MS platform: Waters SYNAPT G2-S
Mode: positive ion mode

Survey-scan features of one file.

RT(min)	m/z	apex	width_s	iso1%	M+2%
13.41	814.624	9.2e2	5	-	-
13.41	825.559	7.6e2	31	-	-
13.41	376.284	6.9e2	48	-	-
13.41	529.408	4.4e2	12	-	-
13.43	768.589	7.1e2	5	-	-
13.43	752.577	6.3e2	13	-	-
13.43	154.134	4.9e2	32	-	-
13.43	607.566	4.5e2	15	-	-
13.44	536.406	1.3e3	6	40	-
13.44	357.147	8.6e2	39	-	-
13.44	745.575	4.6e2	9	-	-
13.46	494.361	1.9e3	7	-	-
13.46	398.340	1.7e3	53	54	-
13.46	192.124	9.5e2	95	-	-
13.46	327.219	6.2e2	7	-	-
13.46	226.951	5.5e2	38	-	-
13.46	1003.241	5.4e2	5	-	-
13.46	806.569	4.6e2	11	-	-
13.48	832.582	6.6e3	71	-	-
13.48	163.098	1.3e3	98	-	-
13.48	901.576	5.7e2	15	-	-
13.48	876.580	5.5e2	8	-	-
13.48	1020.218	5.1e2	23	-	-
13.50	385.834	9.7e2	34	-	-
13.50	169.145	7.2e2	74	-	-
13.50	405.311	5.7e2	9	-	-
13.50	397.834	5.3e2	12	-	-
13.50	705.516	5.3e2	8	-	-
13.52	307.264	2.4e3	6	-	-
13.52	124.087	1.3e3	94	-	-
13.52	329.233	6.8e2	19	-	-
13.52	640.945	5.5e2	19	-	-
13.52	249.155	4.7e2	19	-	-
13.54	152.118	9.4e2	84	-	-
13.54	466.318	8.3e2	10	-	-
13.54	666.603	7.4e2	12	-	-
13.54	1019.218	6.8e2	34	-	-
13.54	272.944	5.7e2	37	-	-
13.54	690.544	5.0e2	22	-	-
13.54	166.047	4.6e2	9	-	-
13.56	809.587	2.3e3	7	-	-
13.56	385.332	1.9e3	45	-	-
13.56	179.129	9.6e2	53	-	-
13.56	413.316	6.4e2	10	-	-
13.56	399.849	6.4e2	26	-	-
13.56	902.583	5.3e2	18	-	-
13.56	376.787	5.1e2	20	-	-
13.58	642.423	1.0e3	6	70	-
13.58	464.280	6.2e2	7	-	-
13.58	763.594	4.6e2	14	-	-
13.58	173.081	4.5e2	38	-	-
13.59	333.279	5.1e3	5	17	-
13.59	538.423	3.2e3	8	26	-
13.59	851.567	1.1e3	20	-	-
13.59	640.444	8.2e2	13	-	-
13.59	1021.218	5.3e2	35	-	-
13.59	826.570	4.9e2	18	-	-
13.61	327.290	5.6e3	6	24	-
13.61	338.342	3.6e3	10	26	-
13.61	367.282	1.7e3	6	-	-
13.61	801.683	7.6e2	58	-	-
13.61	745.583	6.1e2	17	-	-
13.61	191.129	4.8e2	12	-	-
13.63	356.297	2.7e3	10	-	-
13.63	370.313	1.6e3	8	-	-
13.63	196.156	6.4e2	29	-	-
13.63	582.902	5.1e2	19	-	-
13.63	181.145	5.1e2	13	-	-
13.64	780.552	9.4e2	37	52	-
13.64	816.702	7.2e2	12	-	-
13.64	302.078	5.8e2	20	-	-
13.64	227.945	5.7e2	28	-	-
13.64	794.601	5.3e2	25	-	-
13.66	835.637	2.0e3	12	-	-
13.66	814.687	1.7e3	21	-	-
13.66	774.601	1.7e3	24	54	-
13.66	136.087	1.2e3	104	-	-
13.66	356.189	1.2e3	6	-	-
13.66	548.540	1.1e3	52	-	-
13.66	818.602	7.5e2	17	-	-
13.66	134.071	6.0e2	62	-	-
13.66	802.689	4.7e2	11	-	-
13.66	164.119	4.4e2	5	-	-
13.68	836.616	8.9e3	32	49	17
13.68	812.614	7.8e3	45	-	-
13.68	786.600	7.4e3	62	-	-
13.68	301.211	4.7e3	5	20	-
13.68	813.657	4.4e3	51	-	-
13.68	787.634	4.1e3	33	53	-
13.68	379.280	3.3e3	7	-	-
13.68	395.220	3.3e3	6	28	-
13.68	339.255	2.9e3	6	-	-
13.68	354.194	2.6e3	5	-	-
13.68	809.613	2.6e3	16	-	-
13.68	746.604	1.9e3	20	54	-
13.68	663.456	1.5e3	6	41	-
13.68	340.253	1.5e3	4	-	-
13.68	380.281	1.5e3	6	-	-
13.68	369.199	1.4e3	5	-	-
13.68	239.237	1.4e3	6	-	-
13.68	437.186	1.2e3	8	-	-
13.68	431.170	1.0e3	8	-	-
13.68	620.408	9.9e2	6	86	-
13.68	137.082	9.0e2	52	-	-
13.68	381.266	9.0e2	6	-	-
13.68	397.346	7.8e2	7	-	-
13.68	194.613	6.8e2	7	-	-
13.68	175.098	6.4e2	10	-	-
13.68	744.578	5.4e2	19	-	-
13.70	338.254	7.3e3	6	-	-
13.70	336.221	4.6e3	6	28	-
13.70	279.217	2.9e3	6	31	-
13.70	313.205	2.8e3	6	16	-
13.70	356.265	2.3e3	5	-	-
13.70	363.182	1.7e3	7	-	-
13.70	307.719	1.6e3	5	-	-
13.70	110.071	1.5e3	121	-	-
13.70	434.224	1.4e3	7	-	-
13.70	415.191	1.3e3	6	-	-
13.70	483.178	1.2e3	6	-	-
13.70	415.342	9.6e2	6	-	-
13.70	436.223	9.5e2	7	-	-
13.70	506.492	9.0e2	17	-	-
13.70	202.601	8.8e2	5	-	-
13.70	706.594	7.7e2	14	-	-
13.70	352.194	7.3e2	5	-	-
13.70	215.126	6.6e2	18	-	-
13.70	449.232	5.8e2	17	-	-
13.70	405.813	5.3e2	9	-	-
13.70	471.309	5.1e2	4	-	-
13.70	432.223	4.7e2	11	-	-
13.70	366.250	4.5e2	6	-	-
13.71	409.175	1.7e3	6	27	-
13.71	507.363	1.0e3	14	-	-
13.71	452.235	9.8e2	8	-	-
13.71	582.402	9.6e2	15	-	-
13.71	475.250	8.2e2	7	-	-
13.71	499.155	7.2e2	9	-	-
13.71	450.202	5.8e2	7	-	-
13.71	203.104	5.4e2	4	-	-
13.71	416.788	4.9e2	31	-	-
13.71	690.549	4.8e2	7	-	-
13.71	206.140	4.6e2	31	-	-
13.73	455.333	3.5e3	8	33	-
13.73	178.118	9.9e2	21	-	-
13.73	425.784	7.6e2	13	-	-
13.75	417.323	9.5e2	5	-	-
13.75	417.206	9.2e2	20	-	-
13.75	141.051	7.9e2	18	-	-
13.75	202.109	6.2e2	26	-	-
13.76	506.360	3.5e3	35	-	-
13.76	118.035	1.7e3	25	-	-
13.76	598.398	1.0e3	8	66	-
13.76	200.973	9.8e2	11	-	-
13.76	141.000	6.1e2	6	-	-
13.76	384.791	5.8e2	6	-	-
13.76	224.990	5.4e2	5	-	-
13.76	171.026	4.4e2	32	-	-
13.78	128.019	4.0e3	23	-	-
13.78	182.963	2.1e3	15	-	-
13.78	418.329	1.9e3	19	71	-
13.78	445.237	1.4e3	18	-	-
13.78	420.189	8.4e2	9	-	-
13.78	353.232	7.7e2	9	-	-
13.78	406.172	7.3e2	15	-	-
13.78	184.961	7.2e2	6	-	-
13.78	218.984	5.1e2	6	-	-
13.80	198.940	4.0e3	16	22	19
13.80	110.009	3.2e3	20	-	-
13.80	413.311	1.6e3	16	-	-
13.80	427.328	1.6e3	13	-	-
13.80	223.989	1.5e3	12	-	-
13.80	209.934	1.5e3	33	-	-
13.80	405.324	9.6e2	8	-	-
13.80	183.964	5.6e2	6	-	-
13.82	787.669	2.5e3	14	-	-
13.82	216.951	1.7e3	12	-	-
13.82	504.345	1.2e3	32	-	-
13.82	576.384	1.1e3	5	-	-
13.82	288.922	1.0e3	12	-	-
13.82	412.305	8.5e2	9	-	-
13.82	816.702	7.9e2	5	-	-
13.83	214.918	3.7e3	15	-	-
13.83	437.785	1.6e3	13	-	-
13.83	424.777	1.6e3	18	-	-
13.83	123.041	1.6e3	24	-	-
13.83	412.777	1.1e3	13	-	-
13.83	130.017	6.5e2	16	-	-
13.86	339.207	4.9e3	8	-	-
13.86	125.986	3.7e3	18	-	-
13.86	100.025	2.7e3	26	-	-
13.86	460.240	2.0e3	6	-	-
13.86	143.997	1.6e3	12	-	-
13.86	457.185	1.3e3	6	-	-
13.86	215.609	1.2e3	8	-	-
13.86	419.210	1.1e3	8	-	-
13.88	327.226	4.1e3	7	-	-
13.88	313.221	3.9e3	7	46	-
13.88	435.190	3.8e3	8	45	-
13.88	283.263	3.3e3	7	-	-
